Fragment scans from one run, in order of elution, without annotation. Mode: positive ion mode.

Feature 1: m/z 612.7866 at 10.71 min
Product m/z	I(rel)
87.0443	755
108.0857	999
115.0759	454
117.0905	696
157.1218	593
175.1327	661
233.1749	442
389.2508	475
447.2936	480
505.3338	495

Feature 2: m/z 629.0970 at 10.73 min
Product m/z	I(rel)
117.0904	55
203.0922	48
389.2490	76
409.2667	51
438.2883	50
447.2924	109
505.3335	86
563.3746	75
621.4199	95
629.0956	999

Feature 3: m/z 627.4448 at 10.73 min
Product m/z	I(rel)
117.0910	406
174.0714	443
232.1129	421
389.2495	683
409.2675	483
438.2883	550
447.2920	999
505.3346	814
563.3784	626
621.4169	626

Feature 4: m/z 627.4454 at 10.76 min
Product m/z	I(rel)
117.0906	578
174.0708	631
203.0921	517
389.2511	793
438.2888	498
447.2911	999
496.3323	457
505.3344	772
563.3787	621
621.4191	614

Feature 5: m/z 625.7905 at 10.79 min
Product m/z	I(rel)
389.2513	203
409.2685	133
438.2883	132
447.2920	269
505.3358	178
563.3765	158
621.4182	165
622.0279	621
623.0294	999
624.0359	202

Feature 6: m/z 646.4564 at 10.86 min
Product m/z	I(rel)
117.0910	441
203.0915	423
337.1049	999
389.2510	551
409.2677	495
438.2849	497
447.2919	899
505.3380	742
563.3755	512
621.4169	534

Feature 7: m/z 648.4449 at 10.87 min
Product m/z	I(rel)
117.0911	63
337.1037	342
389.2523	93
409.2669	60
447.2932	110
467.3064	79
505.3350	83
563.3793	83
621.4201	75
648.4433	999

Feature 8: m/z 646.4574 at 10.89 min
Product m/z	I(rel)
117.0912	828
337.1037	621
389.2528	975
409.2703	458
438.2893	442
447.2918	999
496.3301	444
505.3345	864
563.3777	778
621.4212	803

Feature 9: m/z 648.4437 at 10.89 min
Product m/z	I(rel)
337.1041	196
389.2506	91
409.2664	75
438.2881	61
447.2904	99
467.3082	67
505.3325	75
563.3782	79
621.4172	87
648.4452	999

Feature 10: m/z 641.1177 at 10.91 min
Product m/z	I(rel)
117.0908	674
175.1327	619
380.2477	507
389.2506	846
409.2679	562
438.2893	561
447.2942	999
505.3358	784
563.3762	573
621.4234	459

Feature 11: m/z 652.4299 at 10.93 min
Product m/z	I(rel)
174.0711	231
203.0917	235
232.1125	173
337.1046	945
338.1055	157
621.4193	156
648.7792	952
649.1125	999
649.4458	456
649.7847	156

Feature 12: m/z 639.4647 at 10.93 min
Product m/z	I(rel)
117.0908	630
175.1329	611
389.2508	648
409.2697	451
438.2894	767
447.2921	999
467.3106	532
496.3317	451
505.3338	709
563.3791	430

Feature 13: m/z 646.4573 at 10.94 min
Product m/z	I(rel)
117.0908	585
175.1332	416
389.2509	734
409.2667	677
438.2885	536
447.2933	999
467.3094	555
505.3354	872
563.3759	654
621.4172	720

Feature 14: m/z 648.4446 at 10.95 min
Product m/z	I(rel)
117.0901	57
337.1047	111
389.2487	96
409.2663	66
447.2935	109
467.3104	60
505.3347	75
563.3752	97
621.4164	92
648.4449	999

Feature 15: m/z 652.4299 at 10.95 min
Product m/z	I(rel)
174.0716	150
203.0932	140
249.0613	168
337.1040	558
365.1470	138
621.4158	158
648.4424	150
648.7789	797
649.1137	999
649.4491	423

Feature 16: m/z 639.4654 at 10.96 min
Product m/z	I(rel)
117.0905	636
175.1330	483
389.2493	639
409.2659	667
438.2888	506
447.2930	999
467.3084	565
496.3296	450
505.3366	722
563.3780	485

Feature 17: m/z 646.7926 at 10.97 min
Product m/z	I(rel)
117.0910	591
337.1033	400
389.2502	682
409.2674	482
438.2880	502
447.2920	999
467.3098	496
505.3350	739
563.3761	638
621.4195	643

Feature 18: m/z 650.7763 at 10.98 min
Product m/z	I(rel)
174.0713	29
249.0607	27
337.1045	135
505.3348	30
563.3779	33
621.4205	33
648.1096	890
648.4432	999
648.7783	625
649.1123	277

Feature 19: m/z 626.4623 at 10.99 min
Product m/z	I(rel)
87.0432	70
99.0812	42
115.0731	68
117.0908	168
157.1219	46
175.1341	86
478.9985	41
541.0060	94
623.0324	999
624.0350	286

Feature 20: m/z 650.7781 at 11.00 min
Product m/z	I(rel)
174.0714	26
209.0319	26
337.1043	146
505.3373	26
563.3792	30
621.4203	28
648.1094	832
648.4437	999
648.7779	585
649.1124	268

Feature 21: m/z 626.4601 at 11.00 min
Product m/z	I(rel)
87.0443	125
108.0881	45
115.0732	58
117.0915	140
157.1201	48
175.1328	103
541.0097	78
559.0186	43
623.0314	999
624.0328	267

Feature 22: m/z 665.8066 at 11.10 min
Product m/z	I(rel)
117.0905	984
175.1318	634
380.2497	546
389.2530	913
409.2670	636
438.2897	599
447.2926	999
496.3286	527
505.3389	617
621.4150	786

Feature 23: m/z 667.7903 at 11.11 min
Product m/z	I(rel)
117.0906	82
380.2462	63
389.2513	80
409.2705	72
438.2833	72
447.2906	108
505.3328	121
563.3746	97
621.4210	89
667.7911	999

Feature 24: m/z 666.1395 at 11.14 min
Product m/z	I(rel)
117.0904	561
175.1320	540
380.2465	388
389.2482	498
409.2654	468
438.2874	632
447.2949	999
505.3345	723
563.3761	608
621.4199	620

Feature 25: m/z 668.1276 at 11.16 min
Product m/z	I(rel)
380.2473	102
389.2511	134
409.2681	168
438.2892	166
447.2928	180
467.3083	111
505.3336	180
563.3758	113
621.4208	178
668.1266	999

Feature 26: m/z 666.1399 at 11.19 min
Product m/z	I(rel)
117.0910	661
175.1325	541
389.2504	837
409.2682	719
438.2887	551
447.2941	994
467.3108	677
505.3372	912
563.3788	999
621.4193	687

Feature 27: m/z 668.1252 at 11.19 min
Product m/z	I(rel)
117.0904	119
389.2494	125
409.2685	116
438.2892	153
447.2942	174
467.3084	103
505.3340	148
563.3774	122
621.4209	180
668.1262	999

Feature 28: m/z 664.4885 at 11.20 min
Product m/z	I(rel)
117.0908	655
380.2463	617
389.2517	768
409.2685	630
438.2879	616
447.2925	999
467.3101	569
505.3354	898
563.3773	758
621.4174	792

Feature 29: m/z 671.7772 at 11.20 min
Product m/z	I(rel)
203.0928	118
232.1118	104
249.0622	113
261.1335	107
621.4196	110
667.7885	135
668.1251	999
668.4602	791
668.7949	360
669.1288	111

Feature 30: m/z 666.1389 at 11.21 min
Product m/z	I(rel)
117.0903	562
380.2460	554
389.2493	740
409.2663	676
438.2872	587
447.2922	999
467.3104	671
505.3344	976
563.3795	741
621.4174	716

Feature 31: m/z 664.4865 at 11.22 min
Product m/z	I(rel)
117.0904	511
380.2460	547
389.2506	673
409.2678	624
438.2878	699
447.2916	999
467.3116	711
505.3346	856
563.3782	685
621.4181	863

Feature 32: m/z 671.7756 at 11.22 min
Product m/z	I(rel)
174.0711	122
203.0917	85
232.1119	88
307.1036	94
621.4252	81
667.7900	147
668.1259	999
668.4592	831
668.7953	388
669.1279	129

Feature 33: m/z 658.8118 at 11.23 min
Product m/z	I(rel)
117.0900	794
175.1333	699
389.2496	884
438.2878	955
447.2931	999
467.3069	798
496.3296	558
505.3367	792
563.3766	732
621.4174	561

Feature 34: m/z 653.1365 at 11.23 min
Product m/z	I(rel)
108.0863	268
117.0909	288
157.1212	145
175.1319	206
233.1712	149
337.1047	999
338.1075	221
389.2532	115
447.2903	177
563.3746	135

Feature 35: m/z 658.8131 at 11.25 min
Product m/z	I(rel)
117.0909	838
175.1319	519
389.2504	938
409.2662	758
438.2885	618
447.2916	999
467.3102	759
505.3338	876
563.3770	699
621.4212	612

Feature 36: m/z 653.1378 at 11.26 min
Product m/z	I(rel)
108.0847	337
115.0741	137
117.0907	360
157.1217	227
175.1335	250
337.1042	999
338.1077	180
447.2891	178
563.3743	179
621.4199	137

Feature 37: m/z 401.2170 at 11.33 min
Product m/z	I(rel)
147.1177	124
163.0776	62
248.0655	101
250.0584	54
264.1023	109
328.0357	54
352.6794	370
353.1834	84
353.6799	111
399.3085	999

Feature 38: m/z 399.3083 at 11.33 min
Product m/z	I(rel)
117.9592	35
147.1154	57
208.0402	35
248.0690	116
264.0981	58
344.6638	33
352.6811	179
353.1833	135
353.6801	44
399.3081	999

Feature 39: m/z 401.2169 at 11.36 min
Product m/z	I(rel)
115.9664	51
117.9577	57
248.0680	47
264.1006	40
317.1318	47
352.6794	192
353.1823	47
353.6778	83
399.2166	67
399.3073	999

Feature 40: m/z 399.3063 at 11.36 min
Product m/z	I(rel)
115.9633	35
248.0691	44
264.1027	38
352.6809	101
353.1763	58
353.6760	34
399.3077	999

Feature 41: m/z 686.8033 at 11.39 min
Product m/z	I(rel)
389.2480	105
409.2747	101
438.2863	101
447.2923	111
467.3111	108
496.3295	91
563.3759	91
621.4151	91
679.4581	126
686.8041	999

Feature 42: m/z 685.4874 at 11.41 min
Product m/z	I(rel)
117.0907	640
389.2493	522
409.2669	607
438.2893	482
447.2927	999
467.3117	603
505.3354	610
563.3734	577
621.4200	737
679.4663	812

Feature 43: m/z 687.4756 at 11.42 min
Product m/z	I(rel)
389.2526	172
409.2674	124
438.2912	133
447.2958	169
467.3074	134
496.8362	121
505.3336	140
621.4131	111
679.4650	156
687.4735	999

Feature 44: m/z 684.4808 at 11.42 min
Product m/z	I(rel)
117.0914	865
389.2477	535
409.2689	639
438.2900	678
447.2934	999
467.3084	783
496.3304	523
505.3347	698
563.3788	562
679.4619	836

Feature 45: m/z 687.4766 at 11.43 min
Product m/z	I(rel)
117.0901	109
409.2656	145
438.2877	166
447.2907	147
467.3108	140
496.3272	122
505.3318	118
621.4194	107
679.4605	250
687.4736	999

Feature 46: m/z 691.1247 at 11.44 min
Product m/z	I(rel)
174.0719	73
175.0684	84
505.3295	88
621.4255	78
655.3499	75
687.1390	149
687.4747	999
687.8068	848
688.1447	313
688.4716	201

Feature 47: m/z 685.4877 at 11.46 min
Product m/z	I(rel)
117.0905	692
389.2495	910
409.2654	507
438.2916	528
447.2931	999
467.3104	616
505.3330	928
563.3793	872
621.4191	549
679.4583	806

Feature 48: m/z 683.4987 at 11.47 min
Product m/z	I(rel)
117.0903	798
389.2513	999
409.2664	866
438.2888	862
447.2927	860
496.3298	697
505.3358	806
563.3750	775
621.4207	779
679.4617	900

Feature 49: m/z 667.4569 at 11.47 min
Product m/z	I(rel)
115.0773	78
117.0906	137
313.2023	71
438.2868	139
447.2938	84
467.3145	113
505.3409	95
563.3765	88
621.4222	78
667.4559	999

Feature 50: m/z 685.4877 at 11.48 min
Product m/z	I(rel)
117.0906	622
389.2509	602
409.2662	775
438.2890	611
447.2920	999
467.3098	519
505.3325	920
563.3777	776
621.4185	726
679.4602	890

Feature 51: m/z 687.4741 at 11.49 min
Product m/z	I(rel)
389.2518	133
409.2691	130
438.2885	142
447.2924	154
467.3100	111
505.3355	108
563.3758	124
621.4182	122
679.4612	122
687.4730	999

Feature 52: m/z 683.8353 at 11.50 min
Product m/z	I(rel)
117.0897	699
380.2453	696
389.2520	918
409.2677	905
438.2875	999
447.2911	939
467.3107	969
505.3330	898
621.4183	775
679.4606	932

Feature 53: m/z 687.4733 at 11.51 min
Product m/z	I(rel)
380.2450	107
389.2499	108
409.2664	125
438.2871	145
447.2909	161
467.3113	114
563.3723	111
621.4169	116
679.4610	136
687.4725	999

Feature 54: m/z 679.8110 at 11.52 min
Product m/z	I(rel)
117.0907	264
337.1047	500
365.1352	999
366.1378	273
389.2506	280
438.2876	228
447.2908	376
467.3090	240
505.3350	371
563.3789	243

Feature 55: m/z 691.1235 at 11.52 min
Product m/z	I(rel)
174.0725	78
203.0917	56
539.2703	58
621.4186	63
679.4615	55
687.1406	144
687.4708	999
687.8068	800
688.1405	352
688.4711	128

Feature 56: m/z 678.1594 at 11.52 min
Product m/z	I(rel)
117.0907	245
337.1038	546
365.1351	999
380.2476	197
389.2521	237
409.2697	231
438.2886	264
447.2913	317
467.3084	201
505.3347	224

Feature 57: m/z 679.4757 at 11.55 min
Product m/z	I(rel)
117.0907	346
337.1041	397
365.1356	999
366.1378	264
389.2519	291
409.2669	281
438.2878	251
447.2926	420
505.3366	354
563.3752	263

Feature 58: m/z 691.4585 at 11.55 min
Product m/z	I(rel)
174.0713	249
232.1150	155
249.0620	198
563.3794	133
621.4167	130
679.4655	229
687.4799	234
687.8074	999
688.1438	794
688.4789	386

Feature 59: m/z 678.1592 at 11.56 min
Product m/z	I(rel)
117.0905	310
337.1035	420
365.1354	999
389.2520	228
409.2686	200
438.2881	255
447.2918	263
467.3095	261
496.3314	206
505.3353	259

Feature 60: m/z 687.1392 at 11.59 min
Product m/z	I(rel)
389.2507	63
409.2657	64
438.2868	62
447.2923	99
467.3099	79
505.3331	70
563.3774	57
621.4183	67
679.4597	87
687.1385	999

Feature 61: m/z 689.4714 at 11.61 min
Product m/z	I(rel)
174.0711	12
438.2889	12
563.3771	16
621.4189	22
679.4608	24
680.4689	16
686.8036	709
687.1389	999
687.4730	610
687.8075	245

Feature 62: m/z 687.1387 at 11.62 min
Product m/z	I(rel)
389.2501	67
409.2662	79
438.2884	73
447.2937	86
467.3107	63
505.3347	72
563.3757	68
621.4224	82
679.4623	72
687.1390	999

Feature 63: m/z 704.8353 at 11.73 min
Product m/z	I(rel)
117.0920	150
186.1253	159
365.1353	999
366.1389	182
447.2913	175
496.3306	174
505.3416	195
525.3464	178
621.4161	211
679.4579	176

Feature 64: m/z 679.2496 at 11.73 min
Product m/z	I(rel)
117.0896	69
337.1043	468
338.1078	96
365.1352	999
366.1381	211
389.2510	67
409.2686	66
438.2896	84
447.2984	86
505.3291	88

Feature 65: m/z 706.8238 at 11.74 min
Product m/z	I(rel)
117.0907	98
365.1344	589
366.1379	100
380.2438	114
409.2691	112
438.2853	99
447.2934	125
467.3106	103
679.4517	99
706.8213	999

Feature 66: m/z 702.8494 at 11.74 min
Product m/z	I(rel)
117.0903	339
365.1331	999
389.2521	474
409.2677	379
438.2912	465
447.2918	368
467.3089	370
505.3348	473
563.3765	381
621.4203	436

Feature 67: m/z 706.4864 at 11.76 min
Product m/z	I(rel)
365.1354	266
389.2484	84
409.2666	95
438.2848	77
447.2904	78
467.3059	68
505.3349	93
621.4135	66
679.4573	86
706.4860	999

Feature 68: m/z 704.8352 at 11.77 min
Product m/z	I(rel)
175.1322	337
365.1353	999
389.2500	416
409.2687	327
447.2906	608
467.3094	355
496.3316	362
505.3359	331
525.3513	370
679.4569	342

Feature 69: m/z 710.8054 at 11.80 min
Product m/z	I(rel)
155.0786	70
365.1353	999
366.1380	241
447.2881	70
621.4152	89
679.4561	105
706.8134	256
707.1516	890
707.4879	645
707.8262	265

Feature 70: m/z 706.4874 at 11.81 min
Product m/z	I(rel)
365.1349	166
409.2650	85
438.2866	69
447.2906	78
467.3106	73
505.3330	65
563.3752	71
621.4182	66
679.4637	83
706.4861	999

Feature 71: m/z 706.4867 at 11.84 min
Product m/z	I(rel)
365.1364	100
409.2670	65
438.2888	80
447.2926	88
467.3107	65
496.3304	59
505.3356	55
563.3802	61
679.4603	65
706.4863	999

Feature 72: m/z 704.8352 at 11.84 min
Product m/z	I(rel)
365.1368	999
389.2513	506
409.2682	480
438.2883	692
447.2934	628
467.3086	654
496.3289	432
505.3344	568
563.3765	451
679.4594	612

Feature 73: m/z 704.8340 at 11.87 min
Product m/z	I(rel)
117.0906	755
365.1351	945
389.2516	728
409.2672	743
438.2888	936
447.2932	999
467.3091	952
505.3334	744
621.4167	821
679.4615	811

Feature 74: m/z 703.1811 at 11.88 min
Product m/z	I(rel)
117.0902	581
389.2509	522
409.2673	727
438.2870	818
447.2915	810
467.3089	999
496.3271	570
505.3354	606
621.4201	618
679.4598	646

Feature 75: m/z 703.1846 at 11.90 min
Product m/z	I(rel)
389.2512	867
409.2659	999
438.2875	905
447.2941	977
467.3080	772
496.3304	755
505.3345	950
525.3526	759
621.4199	846
679.4604	871

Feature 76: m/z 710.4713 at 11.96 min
Product m/z	I(rel)
365.1353	229
366.1405	75
679.4623	37
706.1550	30
706.4847	222
706.8217	999
707.1559	735
707.4901	358
707.8216	115
708.1565	33

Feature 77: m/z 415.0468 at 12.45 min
Product m/z	I(rel)
105.0334	433
149.0589	999
150.0636	117
150.9840	115
195.0097	123
212.9838	141
238.9995	219
265.0173	59
283.0269	199
284.0290	51

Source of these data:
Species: Homo sapiens
Mass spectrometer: maXis
Preparation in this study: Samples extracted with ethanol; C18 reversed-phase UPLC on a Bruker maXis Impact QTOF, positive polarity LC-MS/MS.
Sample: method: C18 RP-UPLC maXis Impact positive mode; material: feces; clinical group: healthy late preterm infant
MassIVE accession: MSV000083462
